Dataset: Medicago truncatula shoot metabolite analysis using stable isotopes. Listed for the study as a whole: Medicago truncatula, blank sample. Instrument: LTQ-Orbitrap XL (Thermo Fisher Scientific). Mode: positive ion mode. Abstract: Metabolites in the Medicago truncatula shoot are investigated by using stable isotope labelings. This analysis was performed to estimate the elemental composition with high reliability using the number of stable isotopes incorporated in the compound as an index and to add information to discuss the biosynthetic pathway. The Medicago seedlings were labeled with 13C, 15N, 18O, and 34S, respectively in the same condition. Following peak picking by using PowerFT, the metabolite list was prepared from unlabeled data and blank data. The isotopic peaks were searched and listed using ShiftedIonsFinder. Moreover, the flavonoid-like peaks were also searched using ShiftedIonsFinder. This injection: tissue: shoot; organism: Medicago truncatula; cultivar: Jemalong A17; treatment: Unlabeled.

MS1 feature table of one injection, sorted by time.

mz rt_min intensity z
546.209 19.11 4.5e5 1
281.160 19.11 2.2e5 -
888.372 19.11 1.9e5 -
326.218 19.11 1.3e5 -
407.087 19.11 1.3e5 -
361.081 19.11 1.3e5 -
461.200 19.14 3.6e5 -
456.245 19.14 3.1e5 -
295.103 19.14 1.1e5 -
349.090 19.14 1.0e5 -
484.276 19.14 1.0e5 -
367.150 19.17 5.6e5 -
239.086 19.17 1.8e5 -
312.166 19.17 1.6e5 -
335.124 19.17 1.2e5 -
399.177 19.20 1.1e5 -
1079.100 19.23 2.1e5 3
925.373 19.23 1.3e5 -
1078.933 19.23 1.1e5 3
406.208 19.27 3.5e5 -
412.218 19.27 2.6e5 -
424.255 19.27 2.3e5 -
420.187 19.27 1.9e5 -
370.171 19.27 1.5e5 -
925.516 19.27 1.4e5 -
386.239 19.27 1.4e5 -
209.117 19.27 1.3e5 -
925.230 19.27 1.2e5 -
358.208 19.27 1.2e5 -
138.055 19.27 1.2e5 -
419.155 19.27 9.7e4 -
425.202 19.30 2.2e5 1
265.155 19.30 2.0e5 -
465.188 19.30 1.6e5 1
195.088 19.34 6.0e5 -
218.103 19.34 4.9e5 1
454.219 19.34 3.6e5 1
130.159 19.34 1.9e5 -
361.140 19.34 1.8e5 -
431.143 19.34 1.1e5 -
453.234 19.34 1.1e5 -
413.756 19.37 2.3e5 -
316.212 19.37 1.8e5 -
428.177 19.37 1.1e5 -
404.156 19.41 2.2e5 -
409.111 19.41 1.4e5 -
339.119 19.41 1.2e5 -
356.192 19.41 1.2e5 -
225.076 19.41 1.0e5 -
466.165 19.45 5.2e5 1
381.176 19.45 2.5e5 1
373.184 19.45 1.8e5 -
183.102 19.45 1.4e5 -
363.165 19.45 1.3e5 -
530.214 19.49 3.4e5 1
452.213 19.49 3.3e5 1
151.112 19.49 2.8e5 -
457.169 19.49 1.9e5 -
417.176 19.49 1.6e5 -
158.962 19.49 1.0e5 -
237.070 19.49 1.0e5 -
406.208 19.53 3.9e5 1
245.186 19.53 2.8e5 1
209.117 19.53 1.7e5 -
411.163 19.53 1.4e5 -
242.102 19.53 1.0e5 -
595.167 19.56 4.3e5 1
209.154 19.56 3.1e5 1
261.145 19.56 2.3e5 -
472.203 19.56 2.2e5 1
538.287 19.56 2.2e5 1
205.082 19.56 9.9e4 -
436.343 19.60 2.8e5 1
459.206 19.60 2.6e5 2
515.211 19.60 2.2e5 -
400.218 19.60 2.2e5 1
412.218 19.60 2.1e5 -
186.956 19.60 1.7e5 -
351.155 19.60 1.6e5 -
266.091 19.60 1.3e5 2
132.004 19.60 1.3e5 -
184.003 19.60 1.1e5 -
523.204 19.64 5.6e5 1
257.081 19.64 1.5e5 -
335.134 19.64 1.1e5 -
340.161 19.68 3.1e5 1
333.166 19.68 2.7e5 1
370.171 19.68 1.3e5 -
697.272 19.71 5.9e5 1
369.080 19.71 5.3e5 1
175.148 19.71 2.4e5 -
411.199 19.71 2.3e5 1
371.207 19.71 1.5e5 -
392.156 19.71 1.2e5 -
311.077 19.71 1.0e5 -
396.187 19.75 6.0e5 1
519.244 19.75 4.1e5 1
401.142 19.75 2.1e5 -
113.096 19.75 1.4e5 -
442.198 19.75 1.1e5 -
388.255 19.78 4.2e5 1
379.100 19.78 3.7e5 1
398.109 19.78 3.3e5 1
416.286 19.78 1.9e5 -
198.036 19.78 1.3e5 -
373.184 19.78 1.2e5 -
377.135 19.78 1.0e5 -
423.180 19.82 3.7e5 1
602.247 19.82 1.9e5 -
445.162 19.82 1.4e5 -
293.117 19.82 1.2e5 -
420.223 19.82 1.1e5 -
420.181 19.82 1.1e5 -
428.213 19.85 1.0e5 -
411.187 19.85 1.0e5 -
324.106 19.89 6.6e5 1
523.204 19.89 5.4e5 1
191.052 19.89 2.5e5 -
200.058 19.89 1.9e5 -
386.077 19.89 1.6e5 -
163.060 19.89 1.5e5 -
347.182 19.89 1.4e5 -
140.071 19.89 1.3e5 -
321.097 19.89 9.9e4 -
307.176 19.92 3.7e5 1
338.145 19.92 3.6e5 1
329.158 19.92 1.7e5 -
127.112 19.92 1.7e5 -
109.101 19.92 1.2e5 -
381.176 19.96 5.0e5 1
430.229 19.96 4.3e5 1
389.181 19.96 3.2e5 1
506.193 19.96 2.7e5 -
434.239 19.96 2.5e5 -
214.068 19.96 2.3e5 -
441.234 19.96 1.7e5 1
458.260 19.96 1.5e5 -
398.203 19.96 1.4e5 -
363.166 19.96 1.4e5 -
403.158 19.96 1.3e5 -
209.118 19.96 1.1e5 -
393.166 19.99 6.0e5 1
384.187 19.99 5.7e5 1
438.224 19.99 5.1e5 1
367.160 19.99 2.4e5 1
249.061 19.99 1.9e5 -
339.119 19.99 1.8e5 -
308.153 19.99 1.3e5 -
317.124 19.99 1.0e5 -
400.218 20.02 6.1e5 1
417.176 20.02 3.8e5 1
228.065 20.02 3.6e5 -
439.158 20.02 3.2e5 1
309.118 20.02 2.9e5 -
389.142 20.02 2.1e5 -
248.578 20.02 1.4e5 -
501.129 20.02 1.4e5 -
337.140 20.02 1.1e5 -
405.174 20.02 1.1e5 -
133.061 20.06 5.2e5 1
457.169 20.06 2.9e5 1
237.070 20.06 1.8e5 2
538.287 20.06 1.6e5 1
624.287 20.06 1.6e5 -
365.135 20.06 1.4e5 -
416.374 20.06 1.1e5 -
230.103 20.09 5.9e5 1
437.145 20.09 3.7e5 1
245.186 20.09 2.9e5 -
452.213 20.09 2.2e5 1
667.262 20.09 1.4e5 -
508.240 20.09 1.2e5 -
402.234 20.09 1.1e5 -
430.265 20.09 1.0e5 -
867.797 20.09 1.0e5 -
683.293 20.13 6.3e5 1
456.245 20.13 5.6e5 1
289.082 20.13 2.8e5 1
484.276 20.13 2.3e5 -
439.218 20.13 1.7e5 1
461.200 20.13 1.4e5 -
536.198 20.13 1.3e5 -
404.229 20.16 4.6e5 1
681.278 20.16 3.3e5 1
316.140 20.16 1.9e5 -
261.087 20.16 1.6e5 -
189.128 20.16 1.3e5 -
352.151 20.16 1.2e5 -
613.179 20.16 1.1e5 1
404.156 20.18 6.5e5 1
234.599 20.18 6.3e5 2
799.410 20.18 6.1e5 1
408.191 20.18 5.3e5 2
420.764 20.18 5.0e5 2
712.330 20.18 3.6e5 1
223.091 20.18 3.0e5 2
473.170 20.18 2.9e5 1
695.303 20.18 2.7e5 1
717.286 20.18 2.4e5 1
214.086 20.18 2.3e5 2
777.428 20.18 2.2e5 -
367.129 20.18 1.5e5 2
371.207 20.18 1.5e5 1
324.120 20.18 1.4e5 1
151.112 20.18 1.4e5 -
409.111 20.18 1.2e5 -
167.143 20.18 1.1e5 -
728.371 20.21 3.5e5 1
345.145 20.21 2.0e5 1
733.327 20.21 2.0e5 -
408.214 20.21 1.2e5 -
380.182 20.21 1.1e5 -
191.143 20.21 1.0e5 -
345.116 20.24 6.1e5 1
454.229 20.24 4.0e5 1
201.558 20.24 2.3e5 2
792.440 20.24 2.3e5 1
305.124 20.24 2.0e5 1
368.192 20.24 1.6e5 -
375.149 20.24 1.6e5 -
231.050 20.24 1.5e5 -
797.395 20.24 1.1e5 -
438.224 20.27 6.9e5 1
726.356 20.27 2.6e5 -
415.148 20.27 1.7e5 1
731.311 20.27 1.6e5 -
669.168 20.27 1.3e5 -
390.213 20.27 1.2e5 -
408.224 20.27 1.1e5 -
233.591 20.30 4.1e5 2
773.397 20.30 3.6e5 -
790.424 20.30 2.7e5 -
107.086 20.30 1.9e5 -
471.155 20.30 1.6e5 -
693.288 20.30 1.4e5 1
795.379 20.30 1.4e5 -
222.083 20.30 1.4e5 -
406.176 20.30 1.3e5 -
137.096 20.30 1.2e5 -
213.078 20.30 1.2e5 -
607.131 20.30 1.0e5 -
331.150 20.33 4.1e5 -
538.287 20.33 3.4e5 1
476.177 20.33 3.2e5 -
417.176 20.33 1.2e5 -
481.133 20.33 1.0e5 -
439.218 20.36 1.6e5 1
455.249 20.36 1.2e5 -
543.242 20.36 1.1e5 -
329.135 20.36 9.8e4 -
329.075 20.40 5.2e5 1
224.092 20.40 3.7e5 1
361.140 20.40 2.6e5 1
193.537 20.40 1.2e5 2
806.330 20.43 3.2e5 1
379.101 20.43 2.8e5 1
195.066 20.43 2.6e5 -
357.119 20.43 1.8e5 -
348.148 20.43 1.4e5 -
789.304 20.43 1.4e5 -
432.281 20.47 2.9e5 1
460.312 20.47 2.2e5 -
289.071 20.50 4.1e5 -
451.124 20.50 2.8e5 1
510.255 20.50 2.5e5 -
238.202 20.50 2.3e5 1
369.191 20.50 1.8e5 1
473.106 20.50 1.2e5 -
697.273 20.54 3.3e5 1
365.135 20.54 1.9e5 -
404.156 20.54 1.7e5 -
593.151 20.54 1.0e5 -
209.154 20.58 5.2e5 1
227.164 20.58 3.7e5 1
234.599 20.58 2.9e5 -
374.145 20.58 2.8e5 -
371.207 20.58 2.5e5 -
214.086 20.58 1.8e5 -
389.218 20.58 1.6e5 -
560.225 20.58 1.5e5 1
605.283 20.58 1.4e5 -
473.170 20.58 1.4e5 -
713.304 20.58 1.3e5 1
565.156 20.62 2.2e5 -
551.188 20.62 1.9e5 -
345.116 20.62 1.8e5 -
524.214 20.62 1.2e5 -
513.195 20.66 3.8e5 1
489.198 20.66 3.4e5 1
455.192 20.66 1.9e5 -
265.084 20.66 1.6e5 -
191.143 20.66 1.3e5 -
437.181 20.66 1.0e5 -
406.208 20.69 5.2e5 1
434.167 20.69 3.0e5 1
209.118 20.69 2.9e5 -
392.229 20.69 1.6e5 -
411.163 20.69 1.5e5 -
490.157 20.69 9.7e4 -
473.203 20.69 9.6e4 -
375.127 20.73 4.6e5 1
353.145 20.73 2.7e5 1
491.178 20.73 2.3e5 -
177.112 20.73 2.0e5 -
216.563 20.73 1.4e5 -
398.203 20.73 9.9e4 -
456.214 20.76 4.5e5 1
444.245 20.76 3.4e5 1
348.148 20.76 3.3e5 1
593.151 20.76 2.2e5 1
574.204 20.76 2.0e5 -
464.213 20.76 1.4e5 -
492.245 20.76 1.3e5 1
427.218 20.76 1.3e5 -
195.088 20.80 5.7e5 -
827.347 20.80 1.4e5 1
387.202 20.84 6.3e5 1
119.107 20.84 3.8e5 -
417.174 20.84 3.5e5 -
377.181 20.84 2.2e5 1
249.061 20.84 2.2e5 -
409.184 20.84 1.8e5 -
412.218 20.84 1.7e5 -
432.260 20.84 1.5e5 -
440.250 20.84 1.5e5 -
129.128 20.84 1.2e5 -
217.073 20.84 1.1e5 -
180.570 20.91 3.2e5 2
333.166 20.91 3.0e5 -
452.214 20.91 2.6e5 1
309.191 20.91 1.7e5 1
365.113 20.91 1.7e5 -
169.062 20.91 1.7e5 -
279.171 20.91 1.2e5 -
151.112 20.91 1.2e5 -
160.057 20.91 1.1e5 -
457.169 20.91 1.0e5 -
147.138 20.91 1.0e5 -
528.235 20.94 3.2e5 1
443.298 20.94 2.4e5 -
395.096 20.94 2.3e5 -
480.170 20.94 1.1e5 -
398.203 20.98 3.2e5 1
418.208 20.98 1.2e5 -
332.207 20.98 1.0e5 1
359.171 21.01 2.6e5 1
363.165 21.01 1.5e5 -
363.156 21.05 4.8e5 1
408.214 21.05 3.0e5 1
476.307 21.05 3.0e5 -
385.138 21.05 1.9e5 1
504.339 21.05 1.8e5 -
420.151 21.05 1.6e5 -
463.124 21.05 1.4e5 -
412.201 21.05 1.0e5 -
167.013 21.08 4.0e5 1
530.214 21.08 3.2e5 1
125.986 21.08 3.2e5 -
532.194 21.08 1.7e5 -
384.187 21.08 1.4e5 -
517.229 21.08 1.4e5 -
422.239 21.08 1.4e5 -
612.251 21.08 1.1e5 -
492.245 21.12 3.8e5 1
414.198 21.12 1.9e5 -
352.161 21.12 1.8e5 -
410.203 21.12 1.3e5 -
472.203 21.12 1.3e5 -
389.218 21.16 3.5e5 1
225.149 21.16 1.6e5 -
556.240 21.16 1.0e5 -
329.158 21.19 6.7e5 1
658.235 21.19 6.0e5 1
623.198 21.19 1.6e5 -
127.112 21.19 1.2e5 -
663.191 21.19 1.1e5 -
193.578 21.19 1.0e5 -
654.298 21.23 1.2e5 -
323.088 21.23 1.0e5 -
363.156 21.26 3.9e5 1
380.182 21.26 2.5e5 -
349.140 21.26 1.9e5 1
361.081 21.26 1.7e5 1
407.087 21.26 1.7e5 -
408.214 21.26 1.4e5 -
201.558 21.29 5.5e5 2
133.061 21.29 5.4e5 1
662.288 21.29 5.3e5 1
305.124 21.29 4.5e5 1
368.192 21.29 4.4e5 1
231.050 21.29 3.9e5 1
667.243 21.29 2.6e5 -
342.108 21.29 2.6e5 -
190.050 21.29 2.1e5 -
287.113 21.29 1.6e5 -
127.039 21.29 1.5e5 -
683.208 21.29 1.3e5 -
645.261 21.29 1.2e5 -
417.072 21.29 1.1e5 1
698.305 21.33 3.2e5 1
